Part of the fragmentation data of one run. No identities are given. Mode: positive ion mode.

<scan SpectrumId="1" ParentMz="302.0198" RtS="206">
<mz>302.0215 236.0215 235.0211 234.0185 233.0227 232.9720 232.0157</mz>
<rel_int>0.288 0.049 0.291 0.075 1.000 0.055 0.053</rel_int>
</scan>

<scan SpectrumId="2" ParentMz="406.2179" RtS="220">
<mz>406.2170 177.1139 133.0840 89.0589</mz>
<rel_int>1.000 0.101 0.074 0.210</rel_int>
</scan>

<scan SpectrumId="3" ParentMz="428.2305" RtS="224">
<mz>428.2302 425.7234 425.2263 221.1370 177.1120 133.0850 129.1017 89.0601</mz>
<rel_int>1.000 0.045 0.106 0.045 0.057 0.136 0.111 0.151</rel_int>
</scan>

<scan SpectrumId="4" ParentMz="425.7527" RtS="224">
<mz>177.1116 133.0882 89.0603 80.0547</mz>
<rel_int>0.789 0.949 1.000 0.286</rel_int>
</scan>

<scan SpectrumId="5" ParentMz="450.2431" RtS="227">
<mz>450.2438 447.2333 375.2108 177.1128 166.0926 133.0855 89.0600 86.0947</mz>
<rel_int>1.000 0.044 0.037 0.065 0.044 0.090 0.070 0.046</rel_int>
</scan>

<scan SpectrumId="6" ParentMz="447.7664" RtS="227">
<mz>177.1097 144.0787 133.0845</mz>
<rel_int>0.422 0.625 1.000</rel_int>
</scan>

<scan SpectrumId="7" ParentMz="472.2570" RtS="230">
<mz>472.2556 469.2470 345.1726 344.1694 272.1379 177.1116 133.0865 129.1019 122.0624 89.0615</mz>
<rel_int>1.000 0.062 0.231 0.210 0.040 0.098 0.108 0.057 0.040 0.060</rel_int>
</scan>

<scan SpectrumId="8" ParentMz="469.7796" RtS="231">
<mz>468.2467 346.1735 345.1756 344.1733 343.1633 285.1576 177.1135 156.0797 133.0864 89.0613</mz>
<rel_int>0.115 0.053 0.258 1.000 0.167 0.093 0.051 0.033 0.070 0.043</rel_int>
</scan>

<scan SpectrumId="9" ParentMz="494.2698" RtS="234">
<mz>494.2704 491.2617 220.9348 177.1127 144.0769 133.0861 120.0811 89.0587 86.0958</mz>
<rel_int>1.000 0.061 0.068 0.065 0.082 0.119 0.095 0.127 0.089</rel_int>
</scan>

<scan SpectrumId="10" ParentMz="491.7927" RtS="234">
<mz>144.0777 86.0967</mz>
<rel_int>1.000 0.654</rel_int>
</scan>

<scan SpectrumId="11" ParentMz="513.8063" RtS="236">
<mz>223.1086 177.1129 166.0894 134.0890 133.0843 89.0605 86.0969</mz>
<rel_int>0.204 0.441 0.187 0.222 1.000 0.563 0.134</rel_int>
</scan>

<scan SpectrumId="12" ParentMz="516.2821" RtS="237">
<mz>516.2827 495.2981 397.3340 196.0858 177.1145 144.0774 133.0875 129.1034 120.0796</mz>
<rel_int>1.000 0.041 0.075 0.042 0.053 0.043 0.064 0.035 0.036</rel_int>
</scan>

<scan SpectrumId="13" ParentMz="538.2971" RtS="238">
<mz>538.2957 535.2844 523.2742 287.1479 284.1418 177.1133 166.0888 144.0766 133.0854 89.0596</mz>
<rel_int>1.000 0.029 0.019 0.018 0.019 0.065 0.023 0.025 0.058 0.040</rel_int>
</scan>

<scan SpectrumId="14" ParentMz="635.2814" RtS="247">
<mz>635.2825 614.3049 613.2992 591.3141 512.2133 388.1356 387.1289 365.1473 344.1676 343.1661</mz>
<rel_int>0.500 0.260 0.416 0.360 0.488 0.238 0.710 0.399 0.286 1.000</rel_int>
</scan>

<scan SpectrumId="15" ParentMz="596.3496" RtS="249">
<mz>594.3354 593.3296 471.2689 470.2650 469.2543 468.2487 346.1801 345.1765 344.1720 343.1664</mz>
<rel_int>0.109 0.169 0.079 0.324 0.140 0.122 0.077 0.531 1.000 0.435</rel_int>
</scan>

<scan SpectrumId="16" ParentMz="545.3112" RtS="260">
<mz>545.3116 422.2391 421.2379 420.2287 419.2198 418.2107 406.2136 298.1649 297.1610 271.1457</mz>
<rel_int>0.200 0.275 1.000 0.252 0.403 0.065 0.123 0.310 0.385 0.296</rel_int>
</scan>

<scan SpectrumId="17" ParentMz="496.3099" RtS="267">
<mz>496.3109 417.3583 416.3525 399.3470 398.3429 381.3342 380.3314 353.1809 255.2118 161.1313</mz>
<rel_int>0.929 0.086 0.439 0.315 1.000 0.094 0.588 0.096 0.123 0.159</rel_int>
</scan>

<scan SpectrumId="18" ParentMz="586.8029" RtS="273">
<mz>558.0244 467.2425 466.2334 465.2254 464.2210 343.1637 330.1602 301.1564 201.1233 129.1013</mz>
<rel_int>0.148 0.383 1.000 0.329 0.383 0.223 0.089 0.110 0.344 0.142</rel_int>
</scan>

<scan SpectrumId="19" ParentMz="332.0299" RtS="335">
<mz>266.0180 250.0124 248.0097 238.0470 233.0643 218.0365 217.0286 185.0642 184.0754 183.0675</mz>
<rel_int>0.287 0.270 1.000 0.257 0.329 0.275 0.279 0.256 0.596 0.350</rel_int>
</scan>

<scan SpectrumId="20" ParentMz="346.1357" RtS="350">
<mz>323.1190 305.1096 261.1725 225.1555 192.8767 190.9527 172.9427 154.9314 138.9211 136.9213</mz>
<rel_int>0.059 0.101 0.023 0.032 0.034 0.030 0.107 0.344 0.025 1.000</rel_int>
</scan>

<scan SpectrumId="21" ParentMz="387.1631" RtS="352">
<mz>359.1407 341.1334 324.1228 323.1194 305.1089 272.8414 172.9435 154.9316 138.9166 136.9215</mz>
<rel_int>0.037 0.151 0.028 0.123 0.303 0.031 0.103 0.406 0.062 1.000</rel_int>
</scan>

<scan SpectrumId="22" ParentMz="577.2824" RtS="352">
<mz>313.1254 312.1311 311.1270 293.2195 142.9383</mz>
<rel_int>0.067 0.126 1.000 0.027 0.205</rel_int>
</scan>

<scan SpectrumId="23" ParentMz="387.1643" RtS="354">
<mz>341.1294 323.1218 305.1064 190.9550 172.9412 154.9333 147.1167 138.9169 136.9216</mz>
<rel_int>0.094 0.193 0.195 0.055 0.182 0.348 0.040 0.071 1.000</rel_int>
</scan>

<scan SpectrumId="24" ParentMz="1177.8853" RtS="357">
<mz>786.5966 785.5916 767.5817 376.2926 375.2891 359.2860 358.2830 357.2793 339.2678</mz>
<rel_int>0.052 0.109 0.022 0.037 0.158 0.037 0.253 1.000 0.056</rel_int>
</scan>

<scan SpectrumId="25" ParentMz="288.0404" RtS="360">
<mz>288.0405 278.0158 261.0181 260.0088 252.0616 248.0068 239.9982 225.9861 225.0389 218.0351</mz>
<rel_int>1.000 0.030 0.035 0.107 0.038 0.033 0.032 0.028 0.048 0.036</rel_int>
</scan>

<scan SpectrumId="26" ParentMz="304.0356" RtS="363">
<mz>304.0350 288.0164 287.0283 286.0241 251.0530 248.0096 219.0248 218.0320 217.0293 136.9200</mz>
<rel_int>0.706 0.167 0.162 0.588 0.407 0.384 0.283 0.158 1.000 0.180</rel_int>
</scan>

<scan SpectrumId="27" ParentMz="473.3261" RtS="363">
<mz>473.3271 471.3062 447.2476 311.1302 147.1133</mz>
<rel_int>1.000 0.135 0.055 0.060 0.052</rel_int>
</scan>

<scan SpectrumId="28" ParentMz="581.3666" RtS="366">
<mz>581.3674 557.2776 543.3596 521.2653 339.2671 321.2641 311.1310 205.0962 188.0696 142.9382</mz>
<rel_int>1.000 0.014 0.018 0.009 0.017 0.009 0.018 0.023 0.044 0.106</rel_int>
</scan>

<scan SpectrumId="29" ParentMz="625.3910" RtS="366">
<mz>625.3921 623.0322 622.0297 558.0172 541.0084 540.0067 477.9917 475.9962 413.9775 393.9724</mz>
<rel_int>0.197 0.244 1.000 0.041 0.024 0.116 0.046 0.029 0.023 0.027</rel_int>
</scan>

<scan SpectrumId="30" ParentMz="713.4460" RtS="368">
<mz>713.4449 133.0866</mz>
<rel_int>1.000 0.009</rel_int>
</scan>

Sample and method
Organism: Homo sapiens
Instrument: maXis
Preparation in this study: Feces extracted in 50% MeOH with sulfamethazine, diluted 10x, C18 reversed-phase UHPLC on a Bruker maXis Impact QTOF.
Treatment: with buffer
Material: feces
Extract: 50% methanol
Clinical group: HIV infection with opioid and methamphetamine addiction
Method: C18 RP-UHPLC, Bruker maXis Impact
Dataset: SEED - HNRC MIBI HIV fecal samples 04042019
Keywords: CMI, SEED, HIV, fecal, Human
